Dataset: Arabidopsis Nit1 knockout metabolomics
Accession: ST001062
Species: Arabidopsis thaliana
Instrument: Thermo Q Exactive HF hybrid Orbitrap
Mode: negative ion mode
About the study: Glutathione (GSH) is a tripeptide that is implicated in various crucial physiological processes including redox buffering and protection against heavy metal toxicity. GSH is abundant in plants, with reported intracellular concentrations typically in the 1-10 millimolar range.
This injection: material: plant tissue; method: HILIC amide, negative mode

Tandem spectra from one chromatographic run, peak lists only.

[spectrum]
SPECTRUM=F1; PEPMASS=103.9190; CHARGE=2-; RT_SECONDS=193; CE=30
Ion m/z        INTENSITY [%]
-----------------------------
103.919        100
103.940        1

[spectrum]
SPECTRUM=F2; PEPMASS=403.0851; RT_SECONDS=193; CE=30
Ion m/z        INTENSITY [%]
-----------------------------
61.987         100

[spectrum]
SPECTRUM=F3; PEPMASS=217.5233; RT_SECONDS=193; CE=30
Ion m/z        INTENSITY [%]
-----------------------------
85.028         35
88.039         100
114.849        23
146.082        49

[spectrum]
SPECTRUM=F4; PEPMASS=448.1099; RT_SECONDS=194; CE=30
Ion m/z        INTENSITY [%]
-----------------------------
61.987         100

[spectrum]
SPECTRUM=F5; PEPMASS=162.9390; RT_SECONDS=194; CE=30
Ion m/z        INTENSITY [%]
-----------------------------
61.987         100
116.920        14

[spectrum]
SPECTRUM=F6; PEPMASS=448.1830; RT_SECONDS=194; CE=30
Ion m/z        INTENSITY [%]
-----------------------------
61.987         100

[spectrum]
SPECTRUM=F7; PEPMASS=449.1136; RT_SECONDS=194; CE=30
Ion m/z        INTENSITY [%]
-----------------------------
61.987         100
62.984         2

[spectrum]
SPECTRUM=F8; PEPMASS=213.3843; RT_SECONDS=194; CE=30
Ion m/z        INTENSITY [%]
-----------------------------
61.987         73
103.919        100
149.912        55
167.923        8
195.906        18

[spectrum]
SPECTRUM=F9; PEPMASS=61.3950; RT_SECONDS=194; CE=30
Ion m/z        INTENSITY [%]
-----------------------------
61.395         100
61.579         25
61.590         23
61.724         12
61.852         93

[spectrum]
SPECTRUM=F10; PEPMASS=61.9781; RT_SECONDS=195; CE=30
Ion m/z        INTENSITY [%]
-----------------------------
61.987         100

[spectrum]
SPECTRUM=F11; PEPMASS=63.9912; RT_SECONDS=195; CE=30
Ion m/z        INTENSITY [%]
-----------------------------
63.991         100

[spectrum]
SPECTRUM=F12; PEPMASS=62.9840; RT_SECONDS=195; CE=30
Ion m/z        INTENSITY [%]
-----------------------------
62.984         100
62.991         32

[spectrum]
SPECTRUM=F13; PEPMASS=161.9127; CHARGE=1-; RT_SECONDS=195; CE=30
Ion m/z        INTENSITY [%]
-----------------------------
61.987         3
115.920        100
161.913        28

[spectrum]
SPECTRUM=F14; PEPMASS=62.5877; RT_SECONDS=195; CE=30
Ion m/z        INTENSITY [%]
-----------------------------
61.987         100
62.984         2
62.991         1

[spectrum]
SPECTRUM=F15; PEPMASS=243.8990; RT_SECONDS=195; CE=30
Ion m/z        INTENSITY [%]
-----------------------------
61.987         100
103.919        3
151.914        3
197.906        45
215.920        3
243.899        40

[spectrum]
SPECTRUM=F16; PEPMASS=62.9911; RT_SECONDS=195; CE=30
Ion m/z        INTENSITY [%]
-----------------------------
62.984         100
62.991         30

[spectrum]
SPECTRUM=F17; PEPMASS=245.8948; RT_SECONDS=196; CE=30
Ion m/z        INTENSITY [%]
-----------------------------
61.987         100
199.901        40
245.895        45

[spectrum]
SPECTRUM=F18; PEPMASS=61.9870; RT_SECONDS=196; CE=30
Ion m/z        INTENSITY [%]
-----------------------------
61.987         100

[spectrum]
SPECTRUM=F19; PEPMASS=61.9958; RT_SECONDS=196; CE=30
Ion m/z        INTENSITY [%]
-----------------------------
61.987         100

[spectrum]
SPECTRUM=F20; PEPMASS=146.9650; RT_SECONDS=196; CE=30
Ion m/z        INTENSITY [%]
-----------------------------
61.987         100

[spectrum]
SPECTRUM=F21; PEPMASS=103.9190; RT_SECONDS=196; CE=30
Ion m/z        INTENSITY [%]
-----------------------------
103.898        1
103.919        100

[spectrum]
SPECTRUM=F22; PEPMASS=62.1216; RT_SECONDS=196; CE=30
Ion m/z        INTENSITY [%]
-----------------------------
61.987         100

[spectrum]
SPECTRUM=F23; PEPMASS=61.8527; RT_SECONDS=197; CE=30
Ion m/z        INTENSITY [%]
-----------------------------
61.987         100

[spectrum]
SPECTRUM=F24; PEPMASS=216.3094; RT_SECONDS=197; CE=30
Ion m/z        INTENSITY [%]
-----------------------------
61.987         65
124.890        100
188.894        77

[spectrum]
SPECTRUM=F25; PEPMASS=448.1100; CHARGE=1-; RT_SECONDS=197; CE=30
Ion m/z        INTENSITY [%]
-----------------------------
61.987         100

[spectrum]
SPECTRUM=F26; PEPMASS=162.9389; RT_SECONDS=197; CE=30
Ion m/z        INTENSITY [%]
-----------------------------
61.987         100
116.920        12

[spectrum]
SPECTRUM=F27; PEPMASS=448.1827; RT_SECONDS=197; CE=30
Ion m/z        INTENSITY [%]
-----------------------------
61.987         100

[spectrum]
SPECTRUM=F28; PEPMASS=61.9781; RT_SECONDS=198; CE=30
Ion m/z        INTENSITY [%]
-----------------------------
61.987         100

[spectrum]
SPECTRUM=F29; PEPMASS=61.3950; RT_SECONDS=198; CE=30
Ion m/z        INTENSITY [%]
-----------------------------
61.393         77
61.397         70
61.578         44
61.851         100
61.855         74

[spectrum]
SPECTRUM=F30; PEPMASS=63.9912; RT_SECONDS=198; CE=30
Ion m/z        INTENSITY [%]
-----------------------------
63.991         100

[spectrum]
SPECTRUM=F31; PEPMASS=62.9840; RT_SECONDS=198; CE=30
Ion m/z        INTENSITY [%]
-----------------------------
62.984         100
62.991         30

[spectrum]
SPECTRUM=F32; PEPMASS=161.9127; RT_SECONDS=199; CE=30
Ion m/z        INTENSITY [%]
-----------------------------
61.987         3
115.920        100
161.913        29

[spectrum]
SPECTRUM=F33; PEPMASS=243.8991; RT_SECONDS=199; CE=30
Ion m/z        INTENSITY [%]
-----------------------------
61.987         100
103.919        3
151.914        3
197.906        40
215.920        2
243.899        41

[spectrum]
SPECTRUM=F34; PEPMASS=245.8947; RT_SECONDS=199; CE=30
Ion m/z        INTENSITY [%]
-----------------------------
61.987         100
153.908        2
199.901        42
245.895        49

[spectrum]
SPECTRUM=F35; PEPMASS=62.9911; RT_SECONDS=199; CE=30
Ion m/z        INTENSITY [%]
-----------------------------
62.984         100
62.991         31

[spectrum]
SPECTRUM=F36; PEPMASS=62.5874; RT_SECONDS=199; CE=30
Ion m/z        INTENSITY [%]
-----------------------------
61.987         100
62.984         2
62.991         1

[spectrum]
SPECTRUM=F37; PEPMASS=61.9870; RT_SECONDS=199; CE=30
Ion m/z        INTENSITY [%]
-----------------------------
61.987         100

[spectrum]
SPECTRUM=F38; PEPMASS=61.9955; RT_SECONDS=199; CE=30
Ion m/z        INTENSITY [%]
-----------------------------
61.987         100

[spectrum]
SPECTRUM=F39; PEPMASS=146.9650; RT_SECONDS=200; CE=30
Ion m/z        INTENSITY [%]
-----------------------------
61.987         100

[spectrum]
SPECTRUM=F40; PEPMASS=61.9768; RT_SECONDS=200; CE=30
Ion m/z        INTENSITY [%]
-----------------------------
61.987         100

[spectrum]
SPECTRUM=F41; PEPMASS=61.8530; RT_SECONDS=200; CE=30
Ion m/z        INTENSITY [%]
-----------------------------
61.987         100

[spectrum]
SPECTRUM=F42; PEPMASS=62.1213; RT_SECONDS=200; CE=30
Ion m/z        INTENSITY [%]
-----------------------------
61.987         100

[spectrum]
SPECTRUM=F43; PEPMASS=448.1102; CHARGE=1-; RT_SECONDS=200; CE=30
Ion m/z        INTENSITY [%]
-----------------------------
61.987         100

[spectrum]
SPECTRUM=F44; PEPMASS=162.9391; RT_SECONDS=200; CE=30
Ion m/z        INTENSITY [%]
-----------------------------
61.987         100
116.920        10

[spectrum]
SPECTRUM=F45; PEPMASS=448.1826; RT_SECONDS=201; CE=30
Ion m/z        INTENSITY [%]
-----------------------------
61.987         100

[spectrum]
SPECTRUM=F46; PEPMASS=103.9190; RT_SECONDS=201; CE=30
Ion m/z        INTENSITY [%]
-----------------------------
103.919        100
103.940        1

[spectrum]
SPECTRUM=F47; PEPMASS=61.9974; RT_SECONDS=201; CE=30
Ion m/z        INTENSITY [%]
-----------------------------
61.987         100

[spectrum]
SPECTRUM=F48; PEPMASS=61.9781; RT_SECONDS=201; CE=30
Ion m/z        INTENSITY [%]
-----------------------------
61.987         100

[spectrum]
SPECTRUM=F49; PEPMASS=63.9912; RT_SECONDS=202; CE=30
Ion m/z        INTENSITY [%]
-----------------------------
63.991         100

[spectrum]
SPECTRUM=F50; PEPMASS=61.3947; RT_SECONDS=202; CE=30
Ion m/z        INTENSITY [%]
-----------------------------
61.392         22
61.396         100
61.579         30
61.590         27
61.853         62

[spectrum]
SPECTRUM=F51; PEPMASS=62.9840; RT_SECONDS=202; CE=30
Ion m/z        INTENSITY [%]
-----------------------------
62.984         100
62.991         31

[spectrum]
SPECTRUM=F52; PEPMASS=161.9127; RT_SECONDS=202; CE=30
Ion m/z        INTENSITY [%]
-----------------------------
61.987         3
115.920        100
161.913        32

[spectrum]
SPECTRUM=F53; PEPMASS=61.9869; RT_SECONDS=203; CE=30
Ion m/z        INTENSITY [%]
-----------------------------
61.987         100

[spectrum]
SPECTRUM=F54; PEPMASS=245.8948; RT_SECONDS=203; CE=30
Ion m/z        INTENSITY [%]
-----------------------------
61.987         100
153.908        2
199.901        39
245.895        44

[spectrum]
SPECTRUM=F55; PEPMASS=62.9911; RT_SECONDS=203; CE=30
Ion m/z        INTENSITY [%]
-----------------------------
62.984         100
62.991         31

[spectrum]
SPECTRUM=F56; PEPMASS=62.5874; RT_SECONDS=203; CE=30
Ion m/z        INTENSITY [%]
-----------------------------
61.987         100
62.984         2
62.991         1

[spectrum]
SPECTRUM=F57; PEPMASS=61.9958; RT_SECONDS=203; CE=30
Ion m/z        INTENSITY [%]
-----------------------------
61.987         100

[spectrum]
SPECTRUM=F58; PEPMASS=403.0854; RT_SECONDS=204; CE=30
Ion m/z        INTENSITY [%]
-----------------------------
61.987         100

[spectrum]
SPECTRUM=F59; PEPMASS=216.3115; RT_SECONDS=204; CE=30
Ion m/z        INTENSITY [%]
-----------------------------
50.990         22
61.987         40
69.009         27
75.948         25
124.890        57
144.065        27
170.884        28
188.894        100

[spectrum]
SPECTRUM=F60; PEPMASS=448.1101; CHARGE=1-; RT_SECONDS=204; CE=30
Ion m/z        INTENSITY [%]
-----------------------------
61.987         100

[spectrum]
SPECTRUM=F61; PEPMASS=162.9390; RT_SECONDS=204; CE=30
Ion m/z        INTENSITY [%]
-----------------------------
61.987         100
116.920        12

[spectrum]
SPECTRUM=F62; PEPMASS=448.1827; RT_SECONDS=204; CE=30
Ion m/z        INTENSITY [%]
-----------------------------
61.987         100

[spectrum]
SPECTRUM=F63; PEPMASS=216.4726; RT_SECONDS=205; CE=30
Ion m/z        INTENSITY [%]
-----------------------------
54.881         17
59.489         14
68.290         17
73.560         16
74.934         15
85.666         17
124.890        88
135.485        16
188.894        100
